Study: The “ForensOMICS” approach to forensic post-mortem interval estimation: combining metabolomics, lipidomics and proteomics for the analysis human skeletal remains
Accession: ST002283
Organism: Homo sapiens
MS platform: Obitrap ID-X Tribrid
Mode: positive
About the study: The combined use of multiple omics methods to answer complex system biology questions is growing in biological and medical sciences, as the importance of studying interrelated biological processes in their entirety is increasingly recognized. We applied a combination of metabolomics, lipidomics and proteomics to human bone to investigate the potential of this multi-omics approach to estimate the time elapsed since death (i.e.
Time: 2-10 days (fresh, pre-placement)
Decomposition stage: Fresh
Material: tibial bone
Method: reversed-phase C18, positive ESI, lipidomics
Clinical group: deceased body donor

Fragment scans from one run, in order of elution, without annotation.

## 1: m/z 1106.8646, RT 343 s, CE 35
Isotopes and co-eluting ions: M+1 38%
- Tall [above 50% of base peak]: 105.000, 531.407, 532.411
- Medium [10-50%]: 273.188, 345.209
- Short [below 10%]: 106.004, 111.117, 274.190, 291.198, 292.203, 346.213

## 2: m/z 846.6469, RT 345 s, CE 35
- Tall [above 50% of base peak]: 129.974, 147.977, 150.891, 189.146, 236.974, 259.751, 276.837, 277.216, 441.880, 731.384, 842.658
- Medium [10-50%]: 91.935, 94.894, 113.929

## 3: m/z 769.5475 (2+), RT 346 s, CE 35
- Tall [above 50% of base peak]: 133.086, 173.458
- Medium [10-50%]: 131.070, 173.467, 177.112, 199.125, 221.138, 341.342, 385.369, 479.337, 483.366, 496.333, 547.471, 564.470, 564.518, 575.503, 734.570, 769.551, 1049.633, 1256.904
- Short [below 10%]: 251.665, 549.484

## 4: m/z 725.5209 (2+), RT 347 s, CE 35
- Tall [above 50% of base peak]: 133.086, 173.459
- Medium [10-50%]: 173.468, 177.112, 199.125, 221.138, 243.151, 341.341, 385.369, 658.509, 872.538, 1170.862
- Short [below 10%]: 134.089, 162.416, 175.096, 178.116, 415.723, 591.497, 917.562, 1125.808, 1128.253, 1214.875

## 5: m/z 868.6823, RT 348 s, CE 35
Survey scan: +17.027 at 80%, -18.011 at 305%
- Tall [above 50% of base peak]: 95.085, 109.101, 111.080, 134.104, 135.116, 154.846, 413.152, 551.390, 591.500, 614.492, 626.385, 815.635
- Medium [10-50%]: 93.063, 93.994, 95.995

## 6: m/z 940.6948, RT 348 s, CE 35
- Tall [above 50% of base peak]: 940.693
- Short [below 10%]: 95.085, 106.921, 109.101, 110.970, 121.868, 134.981, 137.133, 176.178, 211.138, 499.576, 531.404, 547.473, 629.469, 665.216, 683.440, 835.241

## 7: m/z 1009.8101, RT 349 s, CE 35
- Tall [above 50% of base peak]: 105.884, 113.059, 115.992, 133.086, 145.103, 171.165, 186.120, 190.038, 205.037, 932.388

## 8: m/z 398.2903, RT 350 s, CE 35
- Tall [above 50% of base peak]: 91.894, 101.060, 156.119, 242.130, 354.382, 371.686, 390.216

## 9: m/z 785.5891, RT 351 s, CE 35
- Tall [above 50% of base peak]: 785.587
- Medium [10-50%]: 184.073
- Short [below 10%]: 93.070, 95.085, 95.960, 107.894, 108.952, 109.101, 111.052, 136.175, 150.037, 161.022, 196.214, 219.127, 256.084, 487.338, 548.476, 613.478

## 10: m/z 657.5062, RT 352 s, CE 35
- Tall [above 50% of base peak]: 657.506
- Short [below 10%]: 89.059, 92.979, 95.871, 96.131, 133.086, 240.942, 298.676, 314.277, 359.255, 372.674, 375.250, 576.506, 599.809

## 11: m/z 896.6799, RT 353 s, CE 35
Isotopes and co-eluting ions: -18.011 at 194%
- Tall [above 50% of base peak]: 95.085, 105.937, 109.101, 124.845, 179.852, 181.123, 182.985, 337.272, 376.793, 476.907, 551.861, 601.521, 684.081, 893.439
- Medium [10-50%]: 111.044, 114.875, 119.850

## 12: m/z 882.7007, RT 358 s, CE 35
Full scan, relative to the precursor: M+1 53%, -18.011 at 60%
- Tall [above 50% of base peak]: 95.085, 109.101, 148.130, 191.831, 198.255, 227.201, 264.784, 277.216, 313.273, 315.922, 597.961, 619.535, 637.932, 640.550
- Medium [10-50%]: 99.961, 107.085

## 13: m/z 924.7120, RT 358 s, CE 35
- Tall [above 50% of base peak]: 95.085, 133.086, 288.198, 352.743, 563.462, 591.376, 604.792, 636.546, 637.463
- Medium [10-50%]: 97.101, 102.122, 119.085, 125.989, 128.837, 131.070, 162.044

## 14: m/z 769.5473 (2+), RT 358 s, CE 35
- Tall [above 50% of base peak]: 133.086, 173.461, 177.112
- Medium [10-50%]: 175.096, 221.138, 341.342, 353.217, 385.368, 463.343, 467.373, 479.335, 602.521, 761.538, 769.554, 1048.644, 1092.674, 1168.849
- Short [below 10%]: 547.472, 563.469, 564.468, 1004.616, 1344.950

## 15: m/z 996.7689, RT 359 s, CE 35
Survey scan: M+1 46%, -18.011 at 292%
- Tall [above 50% of base peak]: 109.101, 116.968, 130.827, 223.163, 277.216, 295.226, 300.861, 388.986, 455.065, 519.402, 931.328
- Medium [10-50%]: 104.879

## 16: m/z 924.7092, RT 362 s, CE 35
- Tall [above 50% of base peak]: 95.085, 109.101, 133.086, 147.925, 167.169, 177.112, 274.722, 342.198, 408.997, 707.169, 727.417, 832.371, 839.180
- Medium [10-50%]: 117.091

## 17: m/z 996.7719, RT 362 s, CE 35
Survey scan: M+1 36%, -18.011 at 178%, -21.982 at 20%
- Tall [above 50% of base peak]: 125.052, 148.911, 161.097, 165.200, 221.138, 228.825, 230.755, 274.047, 277.135, 615.653, 642.398, 775.816

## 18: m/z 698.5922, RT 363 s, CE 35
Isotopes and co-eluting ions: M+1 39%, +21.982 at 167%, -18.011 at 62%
- Tall [above 50% of base peak]: 89.060, 507.408
- Medium [10-50%]: 81.881, 83.086, 87.044, 97.130, 237.811, 259.169, 274.177, 311.296, 339.291, 448.740, 601.524, 662.508, 693.552

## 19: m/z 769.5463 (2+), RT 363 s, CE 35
- Tall [above 50% of base peak]: 133.086, 173.457, 173.466
- Medium [10-50%]: 177.112, 221.138, 270.683, 322.486, 341.343, 385.368, 541.571, 575.500, 592.496, 744.305, 761.532, 769.552, 1168.061
- Short [below 10%]: 163.153, 166.365, 208.286, 246.263, 269.870, 358.518

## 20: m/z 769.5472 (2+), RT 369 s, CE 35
- Tall [above 50% of base peak]: 133.086
- Medium [10-50%]: 147.357, 173.455, 173.464, 177.112, 199.096, 221.138, 341.340, 353.217, 455.338, 455.373, 467.374, 479.337, 496.335, 575.505, 592.501, 761.534, 769.549
- Short [below 10%]: 385.368, 463.339, 495.332, 1125.820

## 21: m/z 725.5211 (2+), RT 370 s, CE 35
- Tall [above 50% of base peak]: 133.086
- Medium [10-50%]: 147.362, 173.456, 173.465, 177.112, 221.138, 229.652, 251.664, 341.342, 385.367, 717.509, 725.521, 960.594, 1125.822, 1169.849, 1301.926
- Short [below 10%]: 131.070, 147.351, 265.165, 309.191, 717.008, 1080.795

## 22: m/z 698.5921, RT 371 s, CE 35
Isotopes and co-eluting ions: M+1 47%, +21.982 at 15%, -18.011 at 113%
- Tall [above 50% of base peak]: 89.060, 311.296, 404.131, 493.391
- Medium [10-50%]: 81.070, 89.107, 95.086, 162.068, 171.807, 240.914, 259.171, 268.902, 316.030, 367.283, 547.556, 677.904

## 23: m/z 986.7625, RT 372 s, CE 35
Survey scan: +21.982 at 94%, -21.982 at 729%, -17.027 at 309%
- Tall [above 50% of base peak]: 898.648, 905.682
- Medium [10-50%]: 109.101, 222.003, 222.818, 259.204, 277.216, 289.177, 352.061, 357.116, 374.212, 521.788, 553.328, 590.403, 615.497, 641.437, 694.046, 704.475, 968.716

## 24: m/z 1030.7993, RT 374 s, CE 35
- Tall [above 50% of base peak]: 116.156, 124.064, 136.020, 146.859, 167.826, 296.037, 421.785, 563.803, 565.121, 638.048, 646.243, 665.435

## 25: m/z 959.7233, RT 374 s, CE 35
- Tall [above 50% of base peak]: 959.714
- Medium [10-50%]: 941.707
- Short [below 10%]: 162.850, 229.802, 261.220, 277.216, 289.178, 305.784, 501.896, 526.673, 557.986, 628.468, 629.476, 639.421, 646.472, 647.486, 703.478, 785.582, 841.608, 843.597, 871.628, 948.086

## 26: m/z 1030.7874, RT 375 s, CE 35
- Tall [above 50% of base peak]: 1030.792
- Medium [10-50%]: 102.060, 107.085, 147.881, 159.080, 214.137, 354.920, 400.978, 448.963, 487.278

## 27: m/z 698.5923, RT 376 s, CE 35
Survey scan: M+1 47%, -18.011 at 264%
- Tall [above 50% of base peak]: 109.101, 117.968, 167.925, 311.295, 339.293, 412.792, 462.346, 492.408, 493.393, 601.523, 635.479, 696.227

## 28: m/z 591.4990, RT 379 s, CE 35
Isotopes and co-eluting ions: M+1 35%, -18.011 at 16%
- Tall [above 50% of base peak]: 591.498
- Medium [10-50%]: 81.070, 95.086, 169.158, 183.138, 243.822, 251.237
- Short [below 10%]: 137.908, 249.941

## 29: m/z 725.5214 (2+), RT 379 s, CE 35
- Tall [above 50% of base peak]: 133.086
- Medium [10-50%]: 147.360, 173.459, 177.112, 199.125, 221.138, 341.342
- Short [below 10%]: 147.350, 243.152, 265.164, 309.190, 342.344, 353.218, 542.492, 666.484, 828.522, 899.547, 960.596, 1004.617, 1036.765, 1125.827, 1212.882

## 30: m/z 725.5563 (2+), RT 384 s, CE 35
- Tall [above 50% of base peak]: 542.490, 666.483, 725.556
- Short [below 10%]: 146.981, 173.459, 502.498, 520.509

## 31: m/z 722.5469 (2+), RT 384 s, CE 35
- Tall [above 50% of base peak]: 722.546
- Medium [10-50%]: 184.073, 280.263, 502.498, 520.508, 682.446, 693.009, 865.510
- Short [below 10%]: 173.455, 173.465, 185.077, 255.232, 264.268, 346.013, 418.203, 462.798, 503.501, 638.420, 652.436, 693.510, 806.436, 866.510

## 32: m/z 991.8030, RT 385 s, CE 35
- Tall [above 50% of base peak]: 277.217, 420.801, 577.503, 615.496, 616.500, 686.008, 753.147
- Medium [10-50%]: 117.986, 121.985, 154.004, 215.919, 289.141, 768.638

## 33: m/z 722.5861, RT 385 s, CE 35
- Tall [above 50% of base peak]: 184.074, 693.016
- Medium [10-50%]: 86.097, 104.107, 185.078, 264.270, 280.265, 462.802, 502.502, 520.513, 652.442, 682.452, 693.518
- Short [below 10%]: 93.070, 107.086, 125.000, 180.958, 198.969, 346.015, 418.207, 503.506, 521.516

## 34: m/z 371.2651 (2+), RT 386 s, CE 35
- Tall [above 50% of base peak]: 362.259, 371.265
- Medium [10-50%]: 173.456, 173.466, 180.957, 198.967, 240.030, 264.268, 362.761
- Short [below 10%]: 86.096, 101.059, 104.107, 129.524, 147.065, 184.073, 216.978, 234.631, 258.041, 265.272, 382.772, 418.203, 540.445

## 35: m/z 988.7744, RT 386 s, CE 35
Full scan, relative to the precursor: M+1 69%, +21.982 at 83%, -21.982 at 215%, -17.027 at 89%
- Tall [above 50% of base peak]: 275.982, 277.216, 293.210, 338.002, 387.709, 498.250, 512.932, 536.658, 575.499, 615.496, 627.458, 631.492, 738.031, 935.732
- Medium [10-50%]: 106.866, 135.117, 136.851, 163.795

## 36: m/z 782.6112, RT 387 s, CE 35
- Tall [above 50% of base peak]: 184.073
- Short [below 10%]: 86.096, 125.000

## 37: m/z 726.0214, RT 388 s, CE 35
- Tall [above 50% of base peak]: 542.495, 666.488
- Medium [10-50%]: 86.097, 146.983, 543.498, 667.491
- Short [below 10%]: 89.060, 133.087, 280.264, 502.500

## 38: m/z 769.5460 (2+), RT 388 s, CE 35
- Tall [above 50% of base peak]: 133.086, 173.461, 769.551
- Medium [10-50%]: 147.340, 147.360, 147.370, 177.112, 221.138, 227.127, 229.651, 265.164, 313.274, 385.369, 454.361, 455.373, 478.361, 479.374, 483.369, 547.471, 575.503, 592.501, 1256.889

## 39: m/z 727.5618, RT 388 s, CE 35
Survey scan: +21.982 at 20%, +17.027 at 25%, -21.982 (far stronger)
- Tall [above 50% of base peak]: 668.495, 727.569
- Medium [10-50%]: 86.097, 146.983, 543.498, 544.502, 667.491
- Short [below 10%]: 87.100, 89.060, 132.999, 133.086, 148.987, 177.113, 264.271, 383.333, 504.507, 522.519, 542.495, 544.428

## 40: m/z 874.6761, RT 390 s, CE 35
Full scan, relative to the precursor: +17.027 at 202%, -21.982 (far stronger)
- Tall [above 50% of base peak]: 874.665
- Medium [10-50%]: 93.070, 95.085, 107.039, 110.977, 121.101, 152.967, 166.149, 193.130, 228.001, 277.216, 313.276, 395.750, 507.529, 530.808, 754.538, 858.771

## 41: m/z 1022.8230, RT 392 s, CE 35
- Tall [above 50% of base peak]: 277.216, 293.211, 493.388, 605.477, 615.498, 790.883
- Medium [10-50%]: 109.101, 115.039, 121.101, 122.935, 147.116, 156.960, 183.880, 216.127, 382.396, 521.348, 655.101

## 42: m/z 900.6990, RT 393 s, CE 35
- Tall [above 50% of base peak]: 900.693
- Medium [10-50%]: 313.273
- Short [below 10%]: 95.085, 100.114, 105.069, 110.950, 118.152, 121.101, 128.099, 131.126, 205.091, 432.988, 509.385, 635.702, 849.293

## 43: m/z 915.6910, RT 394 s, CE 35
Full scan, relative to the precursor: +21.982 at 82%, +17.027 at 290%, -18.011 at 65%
- Tall [above 50% of base peak]: 915.687
- Short [below 10%]: 95.085, 97.036, 98.097, 109.101, 111.091, 121.101, 127.886, 153.972, 175.096, 283.041, 337.081, 401.142, 609.207, 616.386, 629.475, 659.449, 813.587, 897.673

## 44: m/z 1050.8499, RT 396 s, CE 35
- Tall [above 50% of base peak]: 277.217, 493.390, 615.499
- Medium [10-50%]: 104.848, 156.900, 225.767, 239.892, 314.311, 440.337, 915.361

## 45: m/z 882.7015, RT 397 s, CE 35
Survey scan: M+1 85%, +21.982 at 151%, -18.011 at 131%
- Tall [above 50% of base peak]: 95.085, 109.101, 208.788, 227.200, 258.193, 277.215, 533.382, 575.503
- Medium [10-50%]: 132.895, 139.824

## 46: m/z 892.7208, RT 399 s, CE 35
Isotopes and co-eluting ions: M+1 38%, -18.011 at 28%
- Tall [above 50% of base peak]: 95.085, 107.085, 109.101, 121.101, 133.085, 135.117, 312.138, 328.905, 546.459, 547.737, 564.468, 601.443, 602.450, 611.467, 616.498, 627.060, 689.980, 840.679
- Medium [10-50%]: 93.070, 170.835, 180.883, 213.191

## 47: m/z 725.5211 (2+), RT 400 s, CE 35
- Tall [above 50% of base peak]: 133.086, 177.112
- Medium [10-50%]: 173.456, 173.465, 221.138, 251.664, 341.341, 542.491, 666.483, 717.006, 717.508
- Short [below 10%]: 131.070, 140.632, 150.588, 159.491, 170.037, 199.126, 227.224, 385.370, 625.553, 960.595, 1080.783

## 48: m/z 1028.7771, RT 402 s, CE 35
- Tall [above 50% of base peak]: 140.971, 148.967, 161.042, 172.221, 200.997, 221.838, 494.767, 520.194, 557.491

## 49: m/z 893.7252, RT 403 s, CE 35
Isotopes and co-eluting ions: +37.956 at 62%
- Tall [above 50% of base peak]: 109.101, 277.216, 546.457, 564.467, 583.431, 602.448, 611.465, 749.595, 818.545, 840.681
- Medium [10-50%]: 95.085, 105.070, 107.085, 107.093, 110.120, 133.085, 135.116, 180.784, 194.177, 227.967

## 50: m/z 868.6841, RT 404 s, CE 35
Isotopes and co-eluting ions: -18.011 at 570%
- Tall [above 50% of base peak]: 95.085, 109.101, 121.101, 123.117, 133.101, 227.127, 491.373, 525.409, 591.493, 601.521, 619.530, 780.546, 791.024, 850.697
- Medium [10-50%]: 93.070, 107.085, 135.116, 249.022, 260.011, 527.687, 722.295, 739.930

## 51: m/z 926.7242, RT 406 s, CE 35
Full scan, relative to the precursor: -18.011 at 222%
- Tall [above 50% of base peak]: 95.085, 109.101, 133.101, 313.273, 330.169, 467.372, 505.782, 575.504, 603.461, 886.292
- Medium [10-50%]: 105.908, 108.873, 184.074, 258.991, 409.188

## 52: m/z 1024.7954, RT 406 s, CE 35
- Tall [above 50% of base peak]: 109.101, 190.097, 254.851, 260.323, 272.328, 303.098, 313.696, 393.796, 467.373, 493.385, 545.386, 589.480, 601.522, 617.511, 760.841
- Medium [10-50%]: 107.907

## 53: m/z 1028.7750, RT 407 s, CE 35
- Tall [above 50% of base peak]: 1028.777
- Short [below 10%]: 101.093, 109.101, 111.091, 123.972, 126.122, 135.116, 173.028, 177.140, 191.162, 276.737, 360.002, 746.525, 928.953

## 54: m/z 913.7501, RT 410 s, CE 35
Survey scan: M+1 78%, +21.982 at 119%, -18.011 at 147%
- Tall [above 50% of base peak]: 95.085, 109.101, 493.389, 494.391, 548.475, 825.582, 853.611, 895.653, 895.741
- Medium [10-50%]: 93.070, 107.085, 121.101, 230.123, 277.216, 312.794, 313.274, 391.685, 522.461, 523.452, 579.702, 613.484, 705.696

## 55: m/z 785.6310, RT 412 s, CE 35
- Tall [above 50% of base peak]: 184.073
- Medium [10-50%]: 185.077
- Short [below 10%]: 86.096, 125.000

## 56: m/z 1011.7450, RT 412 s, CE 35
- Tall [above 50% of base peak]: 1011.744
- Medium [10-50%]: 111.091, 133.086, 157.159, 168.948, 198.773, 205.119, 213.079, 355.121, 403.069, 412.140, 768.863, 857.525, 887.996
- Short [below 10%]: 110.068, 129.132

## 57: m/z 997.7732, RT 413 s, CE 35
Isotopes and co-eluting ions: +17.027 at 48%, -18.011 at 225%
- Tall [above 50% of base peak]: 133.086, 171.117, 288.261, 468.378, 544.541, 574.488, 575.497, 602.522
- Medium [10-50%]: 102.101, 105.070, 109.101, 119.085, 120.953, 121.101, 157.130

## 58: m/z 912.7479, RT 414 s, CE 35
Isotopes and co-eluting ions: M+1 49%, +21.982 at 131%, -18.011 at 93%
- Tall [above 50% of base peak]: 93.070, 95.085, 109.101, 135.117, 251.235, 348.989, 392.281, 468.378, 482.361, 493.385, 494.394, 737.496, 812.542, 825.578, 875.400, 899.486
- Medium [10-50%]: 97.101, 107.085, 121.101, 132.030, 137.096, 277.215

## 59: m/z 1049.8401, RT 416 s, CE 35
- Tall [above 50% of base peak]: 195.207, 204.107, 207.762, 210.158, 246.072, 286.116, 310.229, 356.804, 393.485, 495.102, 495.872, 532.633, 632.503, 646.208, 908.708
- Medium [10-50%]: 101.906, 101.911

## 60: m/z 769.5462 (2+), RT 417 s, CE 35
- Tall [above 50% of base peak]: 133.086, 173.464, 177.112, 769.551
- Medium [10-50%]: 131.070, 173.455, 184.073, 221.138, 245.226, 341.341, 385.368, 455.336, 479.336, 496.336, 497.348, 498.349, 521.457, 522.459, 526.382, 552.395, 1005.608, 1256.878
